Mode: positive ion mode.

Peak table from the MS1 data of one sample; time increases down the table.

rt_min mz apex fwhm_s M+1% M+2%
16.87 338.356 7.1e0 6 - -
16.92 182.195 3.0e0 9 - -
16.94 100.508 4.1e0 6 - -
16.95 146.986 1.4e1 7 - -
16.97 106.910 8.1e0 16 - -
16.99 170.100 9.4e0 5 - -
17.02 226.185 1.9e1 6 - -
17.02 102.073 9.6e0 8 - -
17.02 480.426 2.0e0 9 - -
17.04 393.309 2.0e0 5 - -
17.06 103.960 2.1e1 27 - -
17.06 610.211 1.6e1 15 - -
17.06 142.102 8.9e0 11 - -
17.06 105.961 8.1e0 6 - -
17.06 570.484 6.1e0 6 - -
17.06 188.966 4.1e0 9 - -
17.07 187.133 3.0e0 10 - -
17.07 115.974 2.0e0 6 - -
17.11 144.988 2.2e1 19 - -
17.11 100.076 5.1e0 9 - -
17.12 112.088 6.1e0 7 - -
17.12 195.130 4.1e0 10 - -
17.14 143.963 6.1e0 5 - -
17.16 102.094 3.3e1 108 - -
17.16 396.353 5.7e0 11 - -
17.16 229.199 4.1e0 7 - -
17.17 120.058 4.1e0 6 - -
17.17 103.134 3.0e0 6 - -
17.19 147.939 2.1e1 11 - -
17.21 108.909 9.1e0 16 - -
17.23 116.108 5.1e0 4 - -
17.24 149.941 1.7e1 10 - -
17.26 611.208 3.0e0 5 - -
17.28 171.155 9.1e0 9 - -
17.29 195.125 6.1e0 10 - -
17.31 190.968 4.1e0 7 - -
17.34 112.091 5.1e0 5 - -
17.36 170.103 1.2e1 9 - -
17.40 147.938 1.8e1 14 - -
17.40 122.100 2.0e0 7 - -
17.43 144.986 1.5e1 12 - -
17.45 105.957 5.1e0 9 - -
17.46 149.937 1.6e1 15 - -
17.46 536.178 7.1e0 14 - -
17.51 685.225 1.0e1 9 - -
17.55 149.025 4.1e0 8 - -
17.57 234.972 1.1e1 13 - -
17.57 686.223 3.0e0 5 - -
17.60 112.091 2.6e1 4 - -
17.60 141.068 8.9e0 6 - -
17.60 111.095 8.1e0 6 - -
17.62 115.089 2.0e0 6 - -
17.65 338.350 1.2e1 6 - -
17.65 684.224 7.1e0 8 - -
17.67 782.217 1.2e1 5 - -
17.68 124.092 1.0e1 6 - -
17.70 401.300 1.8e1 7 - -
17.70 533.367 7.1e0 8 - -
17.72 217.107 1.5e1 11 - -
17.72 147.934 1.3e1 11 - -
17.74 566.904 1.5e1 5 - -
17.74 229.143 9.1e0 9 - -
17.74 612.202 3.0e0 7 - -
17.75 430.925 3.2e1 6 - -
17.75 313.247 1.5e1 8 - -
17.77 106.956 1.4e1 4 - -
17.82 161.978 2.7e1 4 - -
17.84 102.511 3.0e1 6 - -
17.84 105.961 2.7e1 11 - -
17.84 108.520 1.5e1 10 - -
17.89 127.976 2.4e1 7 - -
17.91 149.957 3.2e1 13 - -
17.91 318.806 2.4e1 8 - -
17.91 204.977 2.3e1 7 - -
17.92 155.009 2.9e1 12 - -
17.92 466.736 8.9e0 5 - -
17.94 136.464 3.0e1 12 - -
17.94 242.897 2.8e1 6 - -
17.94 131.978 2.2e1 15 - -
17.94 127.461 1.7e1 10 - -
17.96 418.805 2.9e1 6 - -
17.96 412.790 2.7e1 7 - -
17.96 640.631 2.3e1 9 - -
17.96 365.798 2.0e1 14 - -
17.96 278.909 1.9e1 7 - -
17.96 407.775 1.8e1 6 - -
17.97 370.787 1.0e1 7 - -
17.97 650.645 1.0e1 10 - -
17.99 494.827 3.2e1 11 - -
17.99 255.864 3.1e1 11 - -
17.99 536.702 1.9e1 7 - -
17.99 829.494 1.7e1 10 - -
17.99 495.710 1.5e1 10 - -
17.99 610.651 1.5e1 9 - -
17.99 217.871 1.2e1 9 - -
18.01 409.791 3.4e1 11 - -
18.01 445.775 3.3e1 7 - -
18.01 478.698 3.2e1 7 - -
18.01 523.691 2.8e1 9 - -
18.01 404.779 2.8e1 10 - -
